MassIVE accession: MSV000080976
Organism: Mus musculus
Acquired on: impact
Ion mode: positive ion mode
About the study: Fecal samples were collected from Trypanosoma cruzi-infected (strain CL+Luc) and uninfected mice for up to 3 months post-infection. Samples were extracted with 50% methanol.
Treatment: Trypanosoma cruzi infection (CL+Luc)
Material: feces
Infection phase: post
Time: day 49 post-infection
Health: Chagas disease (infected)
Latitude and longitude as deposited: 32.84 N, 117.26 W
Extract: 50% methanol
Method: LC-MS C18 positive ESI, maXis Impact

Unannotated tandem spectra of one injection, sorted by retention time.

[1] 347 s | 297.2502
(67.060 1486)|(79.060 2742)|(81.076 7021)
(91.059 1616)|(93.074 4475)|(95.091 10000)
(105.075 1672)|(107.091 5283)|(109.106 6172)
(119.090 2107)|(121.105 4644)|(123.122 2754)
(125.100 1597)|(131.089 2225)|(133.105 2903)
(135.121 5210)|(137.137 1616)|(145.105 2642)
(147.121 2374)|(149.101 1373)|(149.136 2163)
(151.116 1584)|(159.120 1548)|(161.138 2673)
(173.136 1448)|(243.212 1337)|(261.224 2610)
(279.235 5405)

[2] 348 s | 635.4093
(246.043 477)|(325.239 497)|(337.238 2482)
(563.378 10000)|(564.379 2830)|(565.386 532)

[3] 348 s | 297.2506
(67.060 1753)|(79.059 2549)|(81.075 5986)
(83.092 1296)|(91.059 1711)|(93.075 4622)
(95.090 10000)|(97.070 1887)|(97.106 1818)
(105.074 2444)|(107.091 4292)|(109.106 6167)
(119.090 2544)|(121.106 5317)|(123.121 1497)
(131.090 1771)|(133.106 1884)|(135.121 4177)
(137.136 1078)|(139.116 954)|(145.106 1581)
(147.120 2366)|(149.137 1787)|(151.117 1127)
(159.120 1036)|(161.138 1869)|(261.225 3037)
(279.235 3774)

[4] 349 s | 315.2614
(67.061 1958)|(79.060 1906)|(81.076 5781)
(91.059 1345)|(93.075 3694)|(95.090 10000)
(97.070 1509)|(97.106 1362)|(105.074 1641)
(107.090 3689)|(109.106 7725)|(119.090 1946)
(121.106 6045)|(123.121 2915)|(131.090 1500)
(133.106 2286)|(135.121 4119)|(139.116 1832)
(145.105 1660)|(147.121 2380)|(149.137 2219)
(155.111 1331)|(159.122 1636)|(161.137 2556)
(173.124 1058)|(243.215 1075)|(261.225 3547)
(279.234 4133)

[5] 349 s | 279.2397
(67.060 1716)|(79.060 2668)|(81.076 6323)
(83.091 1444)|(91.060 2581)|(93.075 5845)
(95.091 10000)|(97.071 1730)|(105.074 4272)
(107.090 3770)|(109.106 6240)|(119.092 2852)
(121.106 3872)|(123.122 1506)|(131.090 2499)
(133.107 3447)|(135.122 2937)|(145.105 2583)
(147.121 2620)|(149.136 1399)|(161.136 1864)
(170.082 1412)|(173.137 1479)|(177.090 1797)
(197.106 1971)|(225.136 3428)|(261.225 1488)
(271.127 1409)

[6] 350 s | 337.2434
(91.062 1204)|(105.070 1296)|(107.092 2916)
(121.107 1265)|(131.091 1312)|(133.106 3395)
(135.120 1481)|(136.056 2021)|(143.087 1636)
(159.119 2978)|(161.137 1188)|(165.020 1312)
(173.138 2052)|(189.130 1296)|(201.169 1590)
(215.183 1342)|(265.198 2052)|(281.227 1481)
(283.062 2114)|(321.257 4090)|(335.220 10000)

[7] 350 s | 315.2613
(67.061 1919)|(79.061 1393)|(81.076 5620)
(83.091 1189)|(93.075 3179)|(95.091 10000)
(97.107 2137)|(105.073 1938)|(107.090 4023)
(109.106 5977)|(119.090 2649)|(121.106 4253)
(123.121 2466)|(131.090 1517)|(133.106 2896)
(135.121 3804)|(137.137 1214)|(139.116 1917)
(145.105 1958)|(147.121 2164)|(149.137 2416)
(151.115 1142)|(155.112 1136)|(159.121 1490)
(161.136 2308)|(173.132 1144)|(261.225 2676)
(279.235 3049)

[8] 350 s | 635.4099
(563.377 10000)|(564.381 2977)|(565.385 683)

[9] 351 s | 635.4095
(563.378 10000)|(564.381 3086)|(565.382 645)

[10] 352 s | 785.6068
(309.261 525)|(339.271 1432)|(340.274 374)
(355.266 1292)|(356.269 305)|(357.281 10000)
(358.285 2715)|(359.288 361)|(373.276 1560)
(374.279 410)|(375.292 995)|(391.287 792)

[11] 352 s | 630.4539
(103.080 1493)|(117.096 840)|(131.074 10000)
(132.077 575)|(175.134 413)|(189.116 1288)
(247.157 538)|(563.378 4146)

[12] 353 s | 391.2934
(107.090 902)|(109.106 660)|(119.090 851)
(121.106 823)|(133.105 1020)|(135.121 615)
(145.105 5591)|(146.109 662)|(147.121 1525)
(149.137 2081)|(159.121 1367)|(161.137 1076)
(173.136 701)|(185.136 682)|(187.152 754)
(199.152 2203)|(201.168 1847)|(213.167 1691)
(215.183 1848)|(227.183 1033)|(245.157 897)
(309.261 10000)|(310.264 2074)|(319.246 923)
(337.256 2239)|(355.266 5220)|(356.269 1254)
(373.275 806)
